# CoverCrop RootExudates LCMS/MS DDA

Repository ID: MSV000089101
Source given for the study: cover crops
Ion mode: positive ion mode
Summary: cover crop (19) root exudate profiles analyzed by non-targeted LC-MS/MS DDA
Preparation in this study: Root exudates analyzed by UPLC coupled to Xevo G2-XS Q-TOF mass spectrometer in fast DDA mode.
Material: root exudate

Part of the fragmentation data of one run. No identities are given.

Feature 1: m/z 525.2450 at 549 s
strong (>30%): 210.0858
medium (5-30%): 309.1333 138.0663 211.0921 110.0324 238.1149 311.1419 123.0405 123.0468 311.1545
weak (<5%): 110.0383 238.1245

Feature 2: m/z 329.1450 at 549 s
strong (>30%): 251.1401 195.1154
medium (5-30%): 223.1097 234.1364 181.0974 181.1126 211.1277 183.1229 196.1279 193.1089 129.0421 269.1578 182.1056 129.0685 214.1691 252.1544 223.1481 252.1436

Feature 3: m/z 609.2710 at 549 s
strong (>30%): 422.7224 149.0347 403.2095 345.1021 549.9752 487.5788 461.1936 574.2236
medium (5-30%): 123.0437 169.1628 191.1201 343.2275 493.2438 591.2620 279.9248 574.5759 531.1643 532.8274

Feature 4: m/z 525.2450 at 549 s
strong (>30%): 210.0860
medium (5-30%): 311.1485 309.1335 110.0361 138.0683 123.0408 211.0913 110.0294
weak (<5%): 238.1168 425.2130

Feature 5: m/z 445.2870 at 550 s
strong (>30%): 353.2241 387.2594 337.1972 262.1085 358.0970 324.0572 405.2396 386.1304 427.2628 165.1066 207.0213 117.0676 400.1682 287.1305 327.7345 404.2735 194.9598 291.1508

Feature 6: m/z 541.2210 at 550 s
strong (>30%): 226.0593
medium (5-30%): 126.0127 325.1071 341.2821 325.1260 227.0708 440.2571 452.3223 523.2652 139.0110 425.1882 326.1209 453.1470 465.2530 204.8856 378.0846 443.2559 199.1774

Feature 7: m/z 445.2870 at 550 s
strong (>30%): 445.2817 427.1995 199.9592 398.3056 245.1577 304.1797 197.0957 265.0685 293.2006 363.1120 122.9543 177.9990 278.1026 309.1818 379.0541 261.1826 291.1548
medium (5-30%): 127.0705

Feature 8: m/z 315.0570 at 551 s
strong (>30%): 297.0768 177.0562 151.0405 241.0886
medium (5-30%): 178.0607 135.0440 298.0834 282.0507 133.0301 241.1040 149.0630 239.0634 163.0399 149.0544 283.0511 133.0230 269.0795 135.1267

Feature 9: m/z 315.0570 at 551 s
strong (>30%): 297.0768 177.0565 241.0863
medium (5-30%): 151.0369 178.0623 135.0460 163.0395 121.0679 298.0803 149.0683 167.0406 211.0787 269.0923 137.0298 239.0692 133.0222 149.0605 109.0274

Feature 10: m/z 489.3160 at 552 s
strong (>30%): 399.0298 367.0942 407.1221 262.1992 261.0899 367.1056 300.9038 408.2072 111.0871 411.2731 392.2451 445.2948 443.2313 207.1411 408.1290 467.2492 236.1192 309.1709

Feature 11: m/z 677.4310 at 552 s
strong (>30%): 637.1387 613.8011 557.1341 503.0173 526.0160 440.2380 476.0780 270.1764 654.8806 363.0445 401.1962 449.2940 337.9165 478.2764 615.4069 266.9589 361.1693 563.0444

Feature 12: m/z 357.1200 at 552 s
strong (>30%): 191.1423 219.1350 317.1862 211.0545 317.2021 159.1160 201.1329 191.1525 181.9048 219.1470 269.2321
medium (5-30%): 275.1263 134.1117 150.1059 311.1478 321.1672 201.8933 213.0762

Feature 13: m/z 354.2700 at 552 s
strong (>30%): 236.2005 208.2064 152.1450 166.1601
medium (5-30%): 237.2113 138.1249 100.1107 81.0692 209.2142 208.2193 100.1176 254.8764 95.0833 308.2943 98.0997 180.1010 135.1133 237.1984

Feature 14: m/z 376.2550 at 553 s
strong (>30%): 376.2592 295.1609 284.2957 234.1122
medium (5-30%): 182.9334 334.1820 248.1697 163.1512 249.1627 322.2587 192.9980 261.1382 117.0650 263.1533 312.2603 133.1103 362.1442 215.1419

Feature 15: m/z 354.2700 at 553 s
strong (>30%): 236.2013 208.2053 208.2131
medium (5-30%): 138.1285 152.1430 237.2022 135.1159 218.2029 166.1584 95.0855 191.1860 109.1036 83.0871 124.1109 209.2198 100.1138 59.0631 93.0699

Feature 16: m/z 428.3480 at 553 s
strong (>30%): 309.2780
medium (5-30%): 105.0320 309.2981 173.0690 187.1215 263.1397 309.1427 247.1432 164.1501 105.0381 285.1891 287.2163 388.2314 265.1601 135.0875 102.0586 396.1942 161.0947

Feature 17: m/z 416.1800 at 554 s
strong (>30%): 334.8472 243.1861 125.1030 317.1902 297.2896
medium (5-30%): 283.0961 205.1261 348.9779 375.2540 161.1358 217.0397 280.9378 311.1029 381.3635 210.0963 251.1726 205.0172 134.9471

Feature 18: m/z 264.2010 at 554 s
strong (>30%): 206.1588 223.0933 208.1789 250.0845 93.0658 209.1345 250.0734 223.9700 136.9360 204.1649 138.1406 131.0518 219.1801 219.1507 222.0959 250.1542 163.1535 248.1464

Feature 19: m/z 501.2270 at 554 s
strong (>30%): 110.0323 210.0844 315.1672 211.0919 272.1438 419.1190 151.0921 209.0789 480.2969 359.3037 214.0977 357.2156 183.0843 110.0405 247.1603 401.2054 224.1870 300.1075

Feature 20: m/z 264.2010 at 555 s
strong (>30%): 244.0354 249.1073 247.1487 223.9809 95.0874 235.1372 159.1163 122.0238 262.2178 248.1692 222.0481 168.0871 169.1021 249.1521 249.1650 121.0711 236.2383 81.0752

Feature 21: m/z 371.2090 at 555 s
strong (>30%): 159.1235 331.1886 237.1782 331.2263 223.1503 290.8458
medium (5-30%): 205.1183 233.0987 174.1250 82.0727 117.0577 335.3408 371.2112 221.1848 270.8945 170.0645 225.0947 331.2073

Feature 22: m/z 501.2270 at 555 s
strong (>30%): 210.0875 419.1220 110.0376
medium (5-30%): 210.1005 291.1589 123.0461 461.2242 437.6755 112.1170 355.1318 421.3011 305.0624 421.0980 491.7484 388.1768 401.2033 483.3042 123.0409

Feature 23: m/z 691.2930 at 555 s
strong (>30%): 357.1576 357.1428 358.1562
medium (5-30%): 358.1765 673.4235 415.1985 669.0028 633.3784 485.7407 348.1187 319.1499 189.1639 471.3683 320.2870 336.9251 349.1502 379.1291 471.1656

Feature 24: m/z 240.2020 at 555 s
strong (>30%): 158.1528 88.0768
medium (5-30%): 95.0908 225.1382 116.1097 210.1078 102.0892 102.0947 159.1506 121.0315 200.2031 115.0751 129.0798 156.0854 83.0886 110.0718 55.0593 116.1013

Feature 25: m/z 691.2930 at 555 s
strong (>30%): 357.1463 357.1606
medium (5-30%): 358.1537 415.2068
weak (<5%): 358.1683 257.2015 569.4191 474.8621 621.1755 611.3996

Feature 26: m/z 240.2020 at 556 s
strong (>30%): 158.1537
medium (5-30%): 88.0763 158.1638 102.0905 140.9508
weak (<5%): 159.1587 83.0881 142.0779 91.0520 199.1131 167.0901 226.1441 117.0798 141.0736 153.0706 89.0795 129.0726 102.1013

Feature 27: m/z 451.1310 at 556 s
strong (>30%): 369.1530 256.1036 361.2696 170.0445 289.1583 433.2656 194.0100 267.2719 224.1993 318.1282 369.0305
medium (5-30%): 322.0534 351.1853 239.2015 291.1192 417.0365 175.0695 192.1373

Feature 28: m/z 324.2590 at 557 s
strong (>30%): 100.1153 147.1166 100.1096
medium (5-30%): 81.0691 101.1145 284.2037 133.1046 197.0424 83.0859 93.0721 109.1018 93.0364 97.0981 110.1006 197.0999 123.1170 189.1613 158.9845

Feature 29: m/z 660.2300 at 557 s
strong (>30%): 207.0641 336.0934 207.0746 149.0264
medium (5-30%): 188.0685 494.2207 436.1801 413.1238 355.0858 230.1154 306.1680 289.1663 337.1018 642.2577 495.2020 208.0765 495.2391
weak (<5%): 631.9929

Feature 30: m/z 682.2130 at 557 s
strong (>30%): 229.0490
medium (5-30%): 600.4031 470.0741 524.2112 337.0977 499.3227 351.2398 599.3513 664.3925 590.2663 357.1474 598.2368 602.4205 641.1032 641.3434 499.0619 652.8105 483.3076

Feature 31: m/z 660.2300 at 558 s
strong (>30%): 207.0623 207.0718 336.0862
medium (5-30%): 394.1264 208.0718 288.1577 413.1250 495.2221 394.1442 181.1480 149.0246 578.9639 288.1760 149.0320 395.1208 401.2801 631.3504 487.1010

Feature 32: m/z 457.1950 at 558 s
strong (>30%): 376.1812
medium (5-30%): 335.1552 394.1945 416.1965
weak (<5%): 228.0755 389.1155 327.2364

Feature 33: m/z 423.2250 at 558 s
strong (>30%): 394.2128 423.2277 367.1875 216.1096
medium (5-30%): 216.1272 140.9932 259.0687 341.1860 357.1384 395.2391 278.7959 388.2834 377.2827 89.0604 280.3045 325.1757 160.0485 260.1612

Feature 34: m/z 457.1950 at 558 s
strong (>30%): 376.1781
medium (5-30%): 335.1557 335.1675 416.2231
weak (<5%): 357.1455 356.1335

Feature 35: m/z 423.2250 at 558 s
strong (>30%): 394.2132
medium (5-30%): 395.2221 216.1113 217.1286 367.1918 395.2388 338.1512 295.1537 349.1768 366.1679 175.0331 343.6840 142.9437 194.1130 337.1561 98.9930
weak (<5%): 343.1052 91.0570

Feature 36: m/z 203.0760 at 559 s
strong (>30%): 161.0961 145.0654 146.0746 147.0814 142.0812 121.0655 141.0740 119.0904 185.0973 128.0614 105.0742 175.0778
medium (5-30%): 174.0714 170.0682 131.0500 160.0922 133.0996 169.0623

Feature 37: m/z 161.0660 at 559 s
strong (>30%): 131.0492 145.0638 105.0717 146.0744 121.0651
medium (5-30%): 91.0571 133.1010 117.0702 105.0670 115.0590 127.0536 128.0659 116.0609 93.0698 117.0652 103.0580 118.0772 127.0622

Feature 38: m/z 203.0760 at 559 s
strong (>30%): 121.0654 161.0986 142.0770 105.0703 146.0708 145.0686 170.0735 174.0666 129.0702 131.0503 145.0609 160.0896 147.0799 185.0961 141.0697 146.0774 133.1006 115.0569

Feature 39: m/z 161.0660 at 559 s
strong (>30%): 131.0509 146.0727 105.0690 121.0655 145.0693 128.0618
medium (5-30%): 91.0536 105.0752 107.0527 115.0636 117.0714 121.0717 127.0513 127.0603 77.0380 145.0619 133.1076 79.0643

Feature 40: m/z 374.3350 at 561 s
strong (>30%): 326.3433
medium (5-30%): 327.3446 327.3312 234.1915 285.1703 118.0863 122.0774 356.3578
weak (<5%): 293.1922 189.1337 86.0638 122.0838 149.1385 254.8519 333.1733 147.0426 329.2044 293.1779

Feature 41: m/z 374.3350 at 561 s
strong (>30%): 326.3435
medium (5-30%): 327.3439 122.0802 356.3482 88.0746 293.1484 171.0389 122.0887 293.1971 374.3396 326.3154
weak (<5%): 273.1269 81.0719 335.1621 133.1125 255.8737 167.0627 251.9475

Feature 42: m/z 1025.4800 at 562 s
strong (>30%): 691.3105 691.2930 355.9217 896.0212 980.4911 728.1160 889.1339
medium (5-30%): 916.1608 692.2753 803.8918 400.2080 715.0726 943.8749 357.1434 922.0527 982.4399 753.5333 829.8978

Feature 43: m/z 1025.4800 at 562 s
strong (>30%): 691.3055
medium (5-30%): 889.2707 973.5674 387.1400 854.0057 864.4665 692.3138 992.5310 969.2947 377.0488 577.2655 1010.5515 249.1467 992.0495 1002.5381 358.1394 737.3254 880.2167

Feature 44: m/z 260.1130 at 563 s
strong (>30%): 245.1221
medium (5-30%): 246.1255 230.1139 233.0944 159.0212 194.1151 201.0548 185.1380 166.0679 173.1304 154.9491 187.0783 226.1242 232.1295
weak (<5%): 246.1438 243.1555 148.1115 178.1062

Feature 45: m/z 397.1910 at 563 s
strong (>30%): 357.1505
medium (5-30%): 231.1374 357.2172
weak (<5%): 165.0621 255.0947 329.2101

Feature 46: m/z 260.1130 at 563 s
strong (>30%): 245.1145 245.1267 245.1353 244.1153 91.0610
medium (5-30%): 242.0637 134.0733 242.1986 245.0998 236.0142 231.1260 110.9734 121.0674 177.0285 178.0754 145.1009 219.1682 96.0953

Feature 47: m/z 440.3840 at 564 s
strong (>30%): 340.3239
medium (5-30%): 358.1494 283.2672 341.3277 359.1369 284.2712 283.2567 107.9714 300.2878 357.1457
weak (<5%): 367.1421 261.0081 338.1579 381.1103 163.0707 359.1545 153.0874 252.2086

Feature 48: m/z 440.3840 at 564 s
strong (>30%): 340.3233 283.2646
medium (5-30%): 358.1572 341.3231 359.1345 300.2971 359.1542 358.1393 295.1374 342.1424 301.3072 393.3210 440.3831 283.2803
weak (<5%): 341.3365 171.0012 360.1219 340.2431

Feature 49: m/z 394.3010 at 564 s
strong (>30%): 296.2680 296.2534 214.2521 297.2573 100.0372
medium (5-30%): 205.2035 316.0154 297.2758 175.1565 336.2889 202.1325 308.2092 258.0210 298.2436 290.8472 264.1497 225.8807 275.1933

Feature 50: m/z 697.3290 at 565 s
strong (>30%): 697.3376 210.0870
medium (5-30%): 409.1901 411.1985 310.1371 309.1272 597.2911 684.2247
weak (<5%): 410.1963 537.3557 309.1413 475.2131 503.0979 110.0424 227.2085 337.1325 399.2145 270.3165

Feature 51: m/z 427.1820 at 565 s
strong (>30%): 339.0486 270.8623 341.1741 301.1740 257.1271 387.1418 89.0657 378.3060 167.0664 210.1150 387.1090 268.1721 345.1998 392.2979 149.0191 410.2278 228.2171 368.2741

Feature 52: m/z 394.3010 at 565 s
strong (>30%): 296.2592
medium (5-30%): 214.2574 100.0390 297.2564 181.0526 123.0866 253.0426 85.1056
weak (<5%): 377.0951 354.2738 224.1127 297.2695 333.2365 72.0427 352.2285 89.0653 176.1570 292.2672

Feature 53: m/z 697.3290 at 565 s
strong (>30%): 210.0894 210.0808 409.1866 110.0389
medium (5-30%): 626.7578 588.3097 456.2640 497.2329 624.2758 411.1968 576.2463 411.1831 486.7823 599.1932 312.1208 377.0346 527.3117 440.1595

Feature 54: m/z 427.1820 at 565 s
strong (>30%): 259.1345 386.2899 119.0852 326.1562 210.0958 120.0801 324.1999 333.0724 322.2141 368.2198 345.0490 174.1273 318.2126 149.0915 226.1851 380.1931 131.0813 155.0018

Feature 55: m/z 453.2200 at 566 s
strong (>30%): 138.0660 239.1282 237.1105
medium (5-30%): 238.1165 353.1911
weak (<5%): 139.0638

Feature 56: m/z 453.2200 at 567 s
strong (>30%): 138.0654 239.1262
medium (5-30%): 237.1118 238.1182 123.0410 353.1941

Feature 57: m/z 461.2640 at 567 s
strong (>30%): 183.0935 417.2600 379.1963 346.2626 165.0290 110.0598 217.1929 344.1355 370.2535 346.1614 395.2704 420.2302 235.1558 275.1249 338.1514 422.2313 96.9211 180.1414

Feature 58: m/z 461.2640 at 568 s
strong (>30%): 461.2573 338.1613 339.1136 385.1539 362.2464 421.2437 100.1081 301.1459 109.1051 149.0954 379.1547 353.0721 207.0704 248.1628 293.2170 340.0928 239.1680 172.1057

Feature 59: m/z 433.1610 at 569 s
strong (>30%): 351.1315 351.1169 381.2392 414.2797
medium (5-30%): 250.1635 433.1605 271.2415 375.1385 227.0332 270.1462 336.2441 169.0206 250.1487 297.2038 261.1385 293.1961 372.3200 392.2263

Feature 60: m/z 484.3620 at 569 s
strong (>30%): 133.0838 133.0922 89.0583 177.1193 89.0650
medium (5-30%): 327.2086 283.1715 327.1977 85.1003 223.1598 177.1071 394.1852 443.2078 195.1259 416.1273 134.0904 327.2281 309.1938

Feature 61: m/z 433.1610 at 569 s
strong (>30%): 351.1309 232.1756 370.7160 219.1524 218.1313 146.0021
medium (5-30%): 275.1689 416.2942 433.1573 223.1283 229.1648 171.1347 335.1605 352.0667 183.1148 224.1615 314.1551 351.0743

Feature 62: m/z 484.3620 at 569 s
strong (>30%): 133.0870 89.0611
medium (5-30%): 177.1136 327.2002
weak (<5%): 283.1800 327.2235 196.1142 134.0902 298.1806 443.1805 263.0281

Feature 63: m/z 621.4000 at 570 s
strong (>30%): 612.9665 161.1441 597.2880 536.8528 357.1494 259.1203 325.2715 550.3240 101.0576 317.2013 603.3606 281.2444 521.0112 563.3119
medium (5-30%): 99.0846 404.6628 437.2094 453.2247

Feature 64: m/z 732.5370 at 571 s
strong (>30%): 691.3045 175.1338 117.0937 692.3157 233.1775 691.3312
medium (5-30%): 732.5415 101.0968 407.2947 665.4714 72.9750 233.1644 673.6177 715.5551 350.2634 359.1560 650.9929 483.3442

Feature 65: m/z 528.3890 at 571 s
strong (>30%): 133.0870 89.0603 177.1114
medium (5-30%): 89.0661 371.2252 177.1232 141.1693 221.1365 283.1779 327.2132
weak (<5%): 168.1281 357.1567 348.0611 141.1599 97.1015 99.1172

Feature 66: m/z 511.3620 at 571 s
strong (>30%): 89.0597 133.0873 177.1162 117.0965 89.0639
medium (5-30%): 357.1586 351.1429 263.2129 138.0713 380.2241 232.0918 412.0930 430.2939 247.0896 138.0613 178.0629 327.1323 413.3205

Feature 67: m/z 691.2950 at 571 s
strong (>30%): 691.3045 357.1472
medium (5-30%): 358.1520 551.2912 455.2480 373.1219 399.2866
weak (<5%): 390.1763 597.8826 550.2130 668.6850 684.3329 126.1060 365.1665 459.0130 651.3634 461.2463 411.0820

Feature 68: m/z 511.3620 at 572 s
strong (>30%): 133.0890 89.0583 133.0822
medium (5-30%): 89.0660 289.2831 364.0925 141.1672 465.2775 177.1124 131.0744 85.1117 73.0672 64.9777 366.2456 424.1825 471.3187 265.1578 482.7932

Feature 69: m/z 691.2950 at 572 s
strong (>30%): 357.1437 357.1693 691.2897
medium (5-30%): 358.1668 485.2860 612.3084 551.3373 583.3276 195.1728 447.2285 366.2381 384.2571 545.3915 565.9808 573.2676 358.1499 551.2972 476.2191

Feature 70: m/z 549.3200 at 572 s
strong (>30%): 249.1278 264.1993 454.1084 486.2166 277.1047 333.2546 497.7427 531.4538 89.0611 165.0910 197.0633 503.2709 103.0698 425.9562 538.8574 257.1163 406.2095 468.0339

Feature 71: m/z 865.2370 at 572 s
strong (>30%): 865.2334
weak (<5%): 618.4562 435.1055 229.0495 730.2451 807.2285 807.5997 699.8463 501.2078 643.4006 808.9305 205.0258 847.6206 691.3107 713.2833 743.9439 608.1006 749.2747

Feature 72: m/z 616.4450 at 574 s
strong (>30%): 133.0863 89.0604 177.1121
medium (5-30%): 459.2836 141.1661 600.4471 273.2432 131.0686 221.1356 309.1939 599.4448 283.1810
weak (<5%): 415.2518 85.0977 85.1049 71.0851 141.1561 327.2025

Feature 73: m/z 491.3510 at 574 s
strong (>30%): 369.1067 392.2650 409.2987 367.0971 346.0067 287.2248 230.1258 410.1306 337.2038
medium (5-30%): 395.0881 357.1453 288.1387 261.1310 363.1202 368.1079 446.3067 206.9501 209.0895

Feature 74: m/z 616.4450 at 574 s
strong (>30%): 133.0866 89.0613 177.1120
medium (5-30%): 221.1390 459.2838 85.0993 135.1036 273.2413 131.0718 117.0893 460.2871 141.1641 599.4468
weak (<5%): 265.1626 599.4260 415.2514 99.1194 175.0955
